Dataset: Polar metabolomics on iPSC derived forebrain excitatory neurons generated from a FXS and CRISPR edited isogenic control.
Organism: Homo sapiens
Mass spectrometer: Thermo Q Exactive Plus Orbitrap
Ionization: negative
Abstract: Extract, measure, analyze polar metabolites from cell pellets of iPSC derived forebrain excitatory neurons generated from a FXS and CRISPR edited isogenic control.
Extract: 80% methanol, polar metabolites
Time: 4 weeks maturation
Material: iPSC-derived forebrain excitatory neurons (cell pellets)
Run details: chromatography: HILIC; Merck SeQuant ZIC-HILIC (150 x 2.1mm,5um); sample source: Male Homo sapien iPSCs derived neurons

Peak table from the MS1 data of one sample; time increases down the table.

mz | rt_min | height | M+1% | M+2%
219.088 | 11.83 | 3.4e4 | - | -
123.030 | 11.83 | 3.4e4 | - | -
91.039 | 11.87 | 3.4e4 | - | -
100.003 | 11.90 | 4.0e4 | - | -
234.914 | 11.92 | 9.0e4 | - | -
158.081 | 11.92 | 3.2e4 | - | -
238.898 | 11.95 | 4.1e4 | - | -
216.915 | 11.97 | 5.0e4 | - | -
128.034 | 12.00 | 2.4e5 | - | -
80.964 | 12.04 | 2.7e5 | - | -
105.045 | 12.04 | 2.6e5 | - | -
82.028 | 12.04 | 2.5e5 | - | -
94.003 | 12.04 | 1.1e5 | - | -
98.035 | 12.04 | 5.8e4 | - | -
579.028 | 12.09 | 6.8e4 | 20 | 5
386.034 | 12.10 | 1.2e5 | 16 | 10
236.870 | 12.12 | 4.3e4 | - | -
211.097 | 12.12 | 3.4e4 | - | -
200.173 | 12.12 | 3.4e4 | - | -
294.868 | 12.12 | 3.2e4 | - | -
80.964 | 12.14 | 2.8e5 | - | -
252.924 | 12.14 | 9.1e4 | - | -
151.039 | 12.14 | 4.0e4 | - | -
117.019 | 12.17 | 1.1e5 | - | -
176.057 | 12.17 | 6.7e4 | - | -
188.093 | 12.17 | 5.5e4 | - | -
215.093 | 12.17 | 4.7e4 | - | -
146.046 | 12.17 | 4.0e4 | - | -
140.071 | 12.17 | 3.5e4 | - | -
192.077 | 12.17 | 3.2e4 | - | -
259.095 | 12.17 | 3.2e4 | - | -
260.893 | 12.19 | 5.7e4 | - | -
155.035 | 12.21 | 7.3e4 | - | -
217.073 | 12.21 | 5.4e4 | - | -
115.029 | 12.21 | 5.3e4 | - | -
269.116 | 12.21 | 5.1e4 | - | -
190.062 | 12.21 | 4.8e4 | - | -
218.068 | 12.21 | 4.8e4 | - | -
147.055 | 12.21 | 4.1e4 | - | -
258.100 | 12.21 | 3.9e4 | - | -
122.071 | 12.21 | 3.1e4 | - | -
312.891 | 12.26 | 4.0e4 | - | -
134.071 | 12.31 | 8.0e4 | - | -
164.065 | 12.31 | 3.7e4 | - | -
218.104 | 12.31 | 3.5e4 | - | -
95.060 | 12.31 | 3.2e4 | - | -
221.104 | 12.31 | 3.2e4 | - | -
141.066 | 12.31 | 3.2e4 | - | -
81.044 | 12.33 | 2.6e5 | - | -
160.051 | 12.33 | 2.3e5 | - | -
93.008 | 12.33 | 2.2e5 | - | -
146.035 | 12.33 | 1.9e5 | - | -
188.057 | 12.33 | 1.4e5 | - | -
117.020 | 12.33 | 1.3e5 | - | -
158.046 | 12.33 | 1.3e5 | - | -
214.073 | 12.33 | 1.3e5 | - | -
174.066 | 12.33 | 1.1e5 | - | -
225.089 | 12.33 | 1.0e5 | - | -
178.061 | 12.33 | 9.6e4 | - | -
212.094 | 12.33 | 9.2e4 | - | -
135.067 | 12.33 | 9.2e4 | - | -
147.030 | 12.33 | 9.1e4 | - | -
155.035 | 12.33 | 9.1e4 | - | -
203.093 | 12.33 | 8.9e4 | - | -
159.030 | 12.33 | 8.5e4 | - | -
169.051 | 12.33 | 8.3e4 | - | -
94.003 | 12.33 | 8.2e4 | - | -
165.077 | 12.33 | 8.1e4 | - | -
161.082 | 12.33 | 7.7e4 | - | -
241.084 | 12.33 | 7.4e4 | - | -
143.035 | 12.33 | 7.3e4 | - | -
226.073 | 12.33 | 7.2e4 | - | -
146.054 | 12.33 | 7.2e4 | - | -
199.073 | 12.33 | 6.7e4 | - | -
185.046 | 12.33 | 6.7e4 | - | -
229.084 | 12.33 | 6.4e4 | - | -
240.089 | 12.33 | 6.4e4 | - | -
135.019 | 12.33 | 6.3e4 | - | -
170.046 | 12.33 | 6.0e4 | - | -
182.046 | 12.33 | 6.0e4 | - | -
104.024 | 12.33 | 5.6e4 | - | -
158.054 | 12.33 | 5.5e4 | - | -
132.039 | 12.33 | 5.2e4 | - | -
137.046 | 12.33 | 5.2e4 | - | -
177.041 | 12.33 | 5.2e4 | - | -
167.057 | 12.33 | 5.1e4 | - | -
98.035 | 12.33 | 5.1e4 | - | -
162.030 | 12.33 | 5.1e4 | - | -
188.093 | 12.33 | 5.0e4 | - | -
218.068 | 12.33 | 5.0e4 | - | -
172.070 | 12.33 | 4.9e4 | - | -
187.073 | 12.33 | 4.9e4 | - | -
201.089 | 12.33 | 4.8e4 | - | -
146.046 | 12.33 | 4.8e4 | - | -
117.045 | 12.33 | 4.8e4 | - | -
144.019 | 12.33 | 4.8e4 | - | -
215.093 | 12.33 | 4.6e4 | - | -
212.057 | 12.33 | 4.6e4 | - | -
123.030 | 12.33 | 4.5e4 | - | -
219.088 | 12.33 | 4.4e4 | - | -
153.030 | 12.33 | 4.3e4 | - | -
220.084 | 12.33 | 4.2e4 | - | -
94.040 | 12.33 | 4.2e4 | - | -
207.088 | 12.33 | 4.2e4 | - | -
108.032 | 12.33 | 4.0e4 | - | -
126.030 | 12.33 | 4.0e4 | - | -
100.003 | 12.33 | 3.7e4 | - | -
115.029 | 12.33 | 3.7e4 | - | -
119.035 | 12.33 | 3.7e4 | - | -
266.116 | 12.33 | 3.7e4 | - | -
229.073 | 12.33 | 3.6e4 | - | -
227.068 | 12.33 | 3.6e4 | - | -
115.050 | 12.33 | 3.6e4 | - | -
222.078 | 12.33 | 3.6e4 | - | -
164.057 | 12.33 | 3.5e4 | - | -
186.067 | 12.33 | 3.4e4 | - | -
180.041 | 12.33 | 3.3e4 | - | -
231.100 | 12.33 | 3.3e4 | - | -
162.041 | 12.33 | 3.3e4 | - | -
215.068 | 12.33 | 3.2e4 | - | -
194.056 | 12.33 | 3.2e4 | - | -
189.041 | 12.33 | 3.2e4 | - | -
224.916 | 12.34 | 5.0e4 | - | -
97.003 | 12.36 | 3.7e4 | - | -
115.014 | 12.36 | 3.7e4 | - | -
72.008 | 12.36 | 3.2e4 | - | -
74.992 | 12.38 | 9.9e4 | - | -
71.012 | 12.41 | 3.3e4 | - | -
278.891 | 12.41 | 3.2e4 | - | -
274.873 | 12.43 | 4.5e4 | - | -
156.942 | 12.43 | 4.4e4 | - | -
323.146 | 12.43 | 3.4e4 | - | -
154.946 | 12.43 | 3.3e4 | - | -
178.883 | 12.48 | 6.1e4 | - | -
254.876 | 12.48 | 4.7e4 | - | -
258.891 | 12.48 | 3.4e4 | - | -
197.894 | 12.50 | 3.1e4 | - | -
170.942 | 12.53 | 9.9e4 | - | -
117.019 | 12.55 | 1.2e5 | - | -
147.055 | 12.55 | 5.0e4 | - | -
118.004 | 12.55 | 4.8e4 | - | -
220.084 | 12.55 | 4.3e4 | - | -
108.032 | 12.55 | 3.8e4 | - | -
192.911 | 12.55 | 3.4e4 | - | -
281.116 | 12.55 | 3.4e4 | - | -
164.065 | 12.55 | 3.2e4 | - | -
110.023 | 12.58 | 2.1e5 | - | -
128.034 | 12.60 | 2.7e5 | - | -
81.044 | 12.60 | 2.2e5 | - | -
243.100 | 12.60 | 6.8e4 | - | -
104.024 | 12.60 | 4.9e4 | - | -
182.046 | 12.60 | 4.6e4 | - | -
144.019 | 12.60 | 4.3e4 | - | -
97.003 | 12.60 | 3.9e4 | - | -
167.107 | 12.62 | 3.5e4 | - | -
94.971 | 12.65 | 3.4e4 | - | -
117.019 | 12.67 | 8.0e4 | - | -
132.039 | 12.67 | 3.9e4 | - | -
173.008 | 12.70 | 6.4e4 | - | -
125.899 | 12.70 | 3.4e4 | - | -
94.040 | 12.70 | 3.1e4 | - | -
216.051 | 12.72 | 1.9e5 | - | -
440.022 | 12.72 | 1.3e5 | - | -
196.062 | 12.72 | 1.2e5 | - | -
444.943 | 12.72 | 9.8e4 | - | -
462.004 | 12.72 | 9.1e4 | 12 | -
117.019 | 12.72 | 7.7e4 | - | -
446.943 | 12.72 | 6.9e4 | - | -
215.093 | 12.72 | 4.4e4 | - | -
128.526 | 12.72 | 4.3e4 | - | -
418.040 | 12.72 | 3.9e4 | - | -
323.070 | 12.72 | 3.2e4 | - | -
447.942 | 12.73 | 1.4e5 | 14 | 40
284.041 | 12.75 | 1.4e5 | - | -
445.942 | 12.75 | 9.2e4 | - | -
159.527 | 12.75 | 8.7e4 | - | -
663.115 | 12.75 | 8.0e4 | 26 | 8
441.944 | 12.75 | 7.9e4 | 20 | 65
209.009 | 12.75 | 6.3e4 | - | -
364.026 | 12.75 | 5.6e4 | 10 | -
477.968 | 12.75 | 3.2e4 | - | -
117.055 | 12.75 | 3.2e4 | - | -
241.055 | 12.75 | 1.7e5 | 9 | -
581.964 | 12.75 | 3.3e4 | - | -
146.101 | 12.79 | 4.2e4 | - | -
257.116 | 12.79 | 3.7e4 | - | -
265.057 | 12.82 | 5.5e4 | - | -
211.097 | 12.82 | 3.6e4 | - | -
141.091 | 12.82 | 3.3e4 | - | -
117.019 | 12.84 | 1.0e5 | - | -
240.089 | 12.84 | 6.8e4 | - | -
242.105 | 12.84 | 6.2e4 | - | -
76.003 | 12.84 | 5.6e4 | - | -
223.073 | 12.84 | 5.2e4 | - | -
180.077 | 12.84 | 5.0e4 | - | -
146.045 | 12.84 | 4.2e4 | - | -
141.030 | 12.84 | 3.9e4 | - | -
187.073 | 12.84 | 3.8e4 | - | -
227.068 | 12.84 | 3.7e4 | - | -
164.065 | 12.84 | 3.5e4 | - | -
153.066 | 12.87 | 1.5e5 | - | -
115.075 | 12.89 | 1.9e5 | - | -
213.186 | 12.89 | 3.4e4 | - | -
130.929 | 12.91 | 4.1e4 | - | -
125.899 | 12.91 | 3.7e4 | - | -
134.071 | 12.94 | 9.4e4 | - | -
117.019 | 12.94 | 8.4e4 | - | -
104.024 | 12.94 | 5.2e4 | - | -
155.045 | 12.94 | 3.8e4 | - | -
119.035 | 12.94 | 3.5e4 | - | -
234.914 | 12.94 | 3.2e4 | - | -
117.927 | 12.96 | 2.1e5 | - | -
178.884 | 12.96 | 5.5e4 | - | -
252.924 | 12.96 | 3.7e4 | - | -
238.898 | 12.99 | 3.5e4 | - | -
117.020 | 13.03 | 9.8e4 | - | -
132.039 | 13.03 | 5.0e4 | - | -
172.070 | 13.03 | 4.5e4 | - | -
220.899 | 13.03 | 4.3e4 | - | -
122.071 | 13.03 | 3.5e4 | - | -
152.001 | 13.06 | 4.8e4 | - | -
125.899 | 13.06 | 4.5e4 | - | -
278.891 | 13.08 | 3.4e4 | - | -
227.105 | 13.11 | 3.4e4 | - | -
94.971 | 13.11 | 3.1e4 | - | -
117.020 | 13.13 | 9.4e4 | - | -
144.019 | 13.13 | 4.6e4 | - | -
118.004 | 13.13 | 4.0e4 | - | -
218.104 | 13.13 | 3.8e4 | - | -
123.030 | 13.13 | 3.6e4 | - | -
164.065 | 13.13 | 3.6e4 | - | -
181.051 | 13.13 | 3.2e4 | - | -
126.030 | 13.13 | 3.2e4 | - | -
94.040 | 13.16 | 4.4e4 | - | -
80.964 | 13.23 | 2.7e5 | - | -
114.935 | 13.23 | 4.7e4 | - | -
154.946 | 13.28 | 6.0e4 | - | -
156.077 | 13.28 | 4.8e4 | - | -
156.066 | 13.28 | 3.4e4 | - | -
315.046 | 13.28 | 3.5e4 | - | -
195.085 | 13.30 | 7.9e4 | - | -
129.091 | 13.32 | 1.7e5 | - | -
271.082 | 13.32 | 3.2e4 | - | -
103.998 | 13.32 | 3.2e4 | - | -
75.007 | 13.35 | 1.8e5 | - | -
293.064 | 13.35 | 8.1e4 | - | -
180.077 | 13.35 | 5.3e4 | - | -
125.899 | 13.35 | 4.4e4 | - | -
164.890 | 13.35 | 3.2e4 | - | -
118.050 | 13.40 | 2.0e5 | - | -
104.034 | 13.40 | 4.8e4 | - | -
117.020 | 13.42 | 1.1e5 | - | -
118.004 | 13.42 | 5.3e4 | - | -
218.068 | 13.42 | 5.2e4 | - | -
132.039 | 13.42 | 4.5e4 | - | -
119.035 | 13.42 | 4.4e4 | - | -
188.093 | 13.42 | 4.4e4 | - | -
144.019 | 13.42 | 3.8e4 | - | -
146.046 | 13.42 | 3.8e4 | - | -
163.050 | 13.42 | 3.6e4 | - | -
117.045 | 13.42 | 3.5e4 | - | -
187.073 | 13.42 | 3.5e4 | - | -
126.019 | 13.42 | 3.4e4 | - | -
197.082 | 13.42 | 3.4e4 | - | -
222.078 | 13.42 | 3.3e4 | - | -
71.012 | 13.42 | 3.3e4 | - | -
125.899 | 13.42 | 3.2e4 | - | -
215.068 | 13.42 | 3.1e4 | - | -
185.046 | 13.45 | 6.1e4 | - | -
212.057 | 13.45 | 4.6e4 | - | -
215.093 | 13.45 | 4.3e4 | - | -
115.029 | 13.45 | 4.2e4 | - | -
167.107 | 13.45 | 3.7e4 | - | -
152.001 | 13.45 | 3.7e4 | - | -
211.097 | 13.45 | 3.5e4 | - | -
186.067 | 13.45 | 3.5e4 | - | -
201.089 | 13.45 | 3.2e4 | - | -
117.927 | 13.47 | 2.6e5 | - | -
182.046 | 13.47 | 5.9e4 | - | -
219.088 | 13.47 | 4.8e4 | - | -
207.088 | 13.47 | 3.7e4 | - | -
117.055 | 13.47 | 3.4e4 | - | -
108.032 | 13.47 | 3.4e4 | - | -
164.065 | 13.47 | 3.4e4 | - | -
141.030 | 13.47 | 3.3e4 | - | -
206.068 | 13.47 | 3.2e4 | - | -
117.019 | 13.49 | 1.3e5 | - | -
176.057 | 13.49 | 6.9e4 | - | -
79.029 | 13.49 | 6.7e4 | - | -
190.062 | 13.49 | 5.4e4 | - | -
123.030 | 13.49 | 4.7e4 | - | -
227.105 | 13.49 | 4.5e4 | - | -
246.100 | 13.49 | 4.4e4 | - | -
182.056 | 13.49 | 4.3e4 | - | -
158.054 | 13.49 | 4.3e4 | - | -
136.014 | 13.49 | 3.9e4 | - | -
115.014 | 13.49 | 3.7e4 | - | -
168.041 | 13.49 | 3.4e4 | - | -
196.976 | 13.49 | 3.3e4 | - | -
151.039 | 13.52 | 3.7e4 | - | -
91.039 | 13.57 | 4.4e4 | - | -
90.932 | 13.57 | 4.2e4 | - | -
216.934 | 13.57 | 3.4e4 | - | -
227.105 | 13.57 | 3.3e4 | - | -
231.088 | 13.57 | 3.3e4 | - | -
227.068 | 13.57 | 3.2e4 | - | -
260.892 | 13.59 | 5.8e4 | - | -
125.899 | 13.59 | 3.5e4 | - | -
107.933 | 13.61 | 5.5e4 | - | -
132.019 | 13.66 | 8.8e4 | - | -
170.046 | 13.66 | 6.6e4 | - | -
104.024 | 13.66 | 6.1e4 | - | -
217.073 | 13.66 | 5.6e4 | - | -
168.041 | 13.66 | 3.6e4 | - | -
160.070 | 13.66 | 3.6e4 | - | -
149.082 | 13.66 | 3.4e4 | - | -
119.043 | 13.66 | 3.3e4 | - | -
264.101 | 13.66 | 3.3e4 | - | -
178.073 | 13.66 | 3.2e4 | - | -
160.062 | 13.69 | 1.1e5 | - | -
134.071 | 13.69 | 1.1e5 | - | -
140.045 | 13.69 | 7.7e4 | - | -
98.035 | 13.69 | 6.8e4 | - | -
137.046 | 13.69 | 6.6e4 | - | -
94.040 | 13.69 | 5.7e4 | - | -
190.061 | 13.69 | 5.5e4 | - | -
84.019 | 13.69 | 5.3e4 | - | -
126.030 | 13.69 | 5.1e4 | - | -
76.003 | 13.69 | 4.8e4 | - | -
182.056 | 13.69 | 4.1e4 | - | -
115.014 | 13.69 | 4.1e4 | - | -
119.035 | 13.69 | 4.0e4 | - | -
141.029 | 13.69 | 3.8e4 | - | -
72.008 | 13.69 | 3.8e4 | - | -
127.014 | 13.69 | 3.4e4 | - | -
144.019 | 13.69 | 3.4e4 | - | -
122.071 | 13.69 | 3.3e4 | - | -
218.104 | 13.69 | 3.3e4 | - | -
97.003 | 13.69 | 3.3e4 | - | -
164.057 | 13.69 | 3.2e4 | - | -
112.936 | 13.74 | 8.3e4 | - | -
125.899 | 13.74 | 4.2e4 | - | -
87.044 | 13.81 | 1.8e5 | - | -
94.003 | 13.81 | 1.2e5 | - | -
117.019 | 13.81 | 1.1e5 | - | -
159.030 | 13.81 | 8.8e4 | - | -
143.035 | 13.81 | 6.2e4 | - | -
189.041 | 13.81 | 5.4e4 | - | -
141.030 | 13.81 | 4.5e4 | - | -
117.045 | 13.81 | 3.9e4 | - | -
206.068 | 13.81 | 3.6e4 | - | -
192.077 | 13.81 | 3.5e4 | - | -
249.089 | 13.81 | 3.4e4 | - | -
158.054 | 13.81 | 3.3e4 | - | -
227.068 | 13.81 | 3.3e4 | - | -
123.901 | 13.86 | 1.4e5 | - | -
125.899 | 13.93 | 3.9e4 | - | -
117.018 | 13.95 | 6.0e4 | - | -
254.876 | 13.95 | 4.3e4 | - | -
96.959 | 13.95 | 3.6e4 | - | -
218.068 | 13.98 | 4.9e4 | - | -
115.029 | 13.98 | 4.5e4 | - | -
187.073 | 13.98 | 4.2e4 | - | -
197.057 | 13.98 | 3.5e4 | - | -
158.054 | 13.98 | 3.4e4 | - | -
199.133 | 14.03 | 3.8e4 | - | -
185.118 | 14.05 | 3.5e4 | - | -
117.055 | 14.07 | 3.6e4 | - | -
141.030 | 14.12 | 4.8e4 | - | -
152.071 | 14.12 | 3.1e4 | - | -
182.046 | 14.15 | 4.9e4 | - | -
188.093 | 14.15 | 4.4e4 | - | -
141.066 | 14.15 | 4.2e4 | - | -
172.070 | 14.15 | 3.9e4 | - | -
144.019 | 14.15 | 3.8e4 | - | -
164.065 | 14.15 | 3.4e4 | - | -
264.909 | 14.15 | 3.3e4 | - | -
94.003 | 14.17 | 1.8e5 | - | -
152.046 | 14.17 | 1.6e5 | - | -
117.020 | 14.17 | 1.5e5 | - | -
160.062 | 14.17 | 1.1e5 | - | -
134.071 | 14.17 | 1.0e5 | - | -
140.045 | 14.17 | 9.7e4 | - | -
164.082 | 14.17 | 9.3e4 | - | -
151.062 | 14.17 | 8.5e4 | - | -
76.003 | 14.17 | 8.4e4 | - | -
104.024 | 14.17 | 7.8e4 | - | -
155.035 | 14.17 | 7.6e4 | - | -
79.029 | 14.17 | 7.2e4 | - | -
230.105 | 14.17 | 7.1e4 | - | -
137.046 | 14.17 | 7.0e4 | - | -
232.084 | 14.17 | 7.0e4 | - | -
229.084 | 14.17 | 6.4e4 | - | -
143.035 | 14.17 | 6.2e4 | - | -
94.040 | 14.17 | 6.0e4 | - | -
180.077 | 14.17 | 5.6e4 | - | -
126.030 | 14.17 | 5.6e4 | - | -
115.014 | 14.17 | 5.5e4 | - | -
118.003 | 14.17 | 5.5e4 | - | -
84.019 | 14.17 | 5.5e4 | - | -
